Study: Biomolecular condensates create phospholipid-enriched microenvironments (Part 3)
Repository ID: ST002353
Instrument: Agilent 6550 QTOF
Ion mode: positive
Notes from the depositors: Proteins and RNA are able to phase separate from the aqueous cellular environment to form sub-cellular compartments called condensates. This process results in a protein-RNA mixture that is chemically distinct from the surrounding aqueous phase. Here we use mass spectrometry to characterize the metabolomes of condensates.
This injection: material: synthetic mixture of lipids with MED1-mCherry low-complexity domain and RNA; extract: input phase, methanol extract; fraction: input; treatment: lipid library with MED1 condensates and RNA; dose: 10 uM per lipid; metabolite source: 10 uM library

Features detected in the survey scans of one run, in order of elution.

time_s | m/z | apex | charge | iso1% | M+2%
119 | 327.254 | 1.7e4 | - | - | -
119 | 171.137 | 1.7e4 | - | - | -
119 | 265.181 | 1.6e4 | - | - | -
119 | 211.132 | 1.6e4 | - | - | -
119 | 341.270 | 1.6e4 | - | - | -
119 | 95.085 | 1.6e4 | - | - | -
119 | 161.095 | 1.6e4 | - | - | -
119 | 355.286 | 1.5e4 | - | - | -
119 | 300.255 | 1.5e4 | - | - | -
119 | 421.335 | 1.5e4 | - | - | -
119 | 210.115 | 1.5e4 | - | - | -
119 | 225.184 | 1.4e4 | - | - | -
119 | 259.156 | 1.4e4 | - | - | -
119 | 215.127 | 1.3e4 | - | - | -
119 | 109.100 | 1.3e4 | - | - | -
119 | 357.294 | 1.3e4 | - | - | -
119 | 328.288 | 1.3e4 | - | - | -
119 | 219.104 | 1.2e4 | - | - | -
119 | 281.209 | 1.1e4 | - | - | -
119 | 322.295 | 1.1e4 | - | - | -
119 | 309.280 | 1.1e4 | - | - | -
119 | 374.291 | 1.1e4 | - | - | -
119 | 358.297 | 1.1e4 | - | - | -
119 | 243.123 | 1.0e4 | - | - | -
120 | 276.195 | 4.1e4 | - | - | -
120 | 312.211 | 2.8e4 | - | - | -
120 | 283.226 | 2.7e4 | - | - | -
120 | 283.263 | 2.7e4 | - | - | -
120 | 747.566 | 2.4e4 | - | - | -
120 | 309.171 | 2.0e4 | - | - | -
120 | 325.273 | 1.9e4 | - | - | -
120 | 355.321 | 1.9e4 | - | - | -
120 | 267.124 | 1.8e4 | - | - | -
120 | 328.212 | 1.8e4 | - | - | -
120 | 253.215 | 1.8e4 | - | - | -
120 | 223.168 | 1.7e4 | - | - | -
120 | 339.289 | 1.7e4 | - | - | -
120 | 278.181 | 1.6e4 | - | - | -
120 | 369.336 | 1.5e4 | - | - | -
120 | 253.179 | 1.5e4 | - | - | -
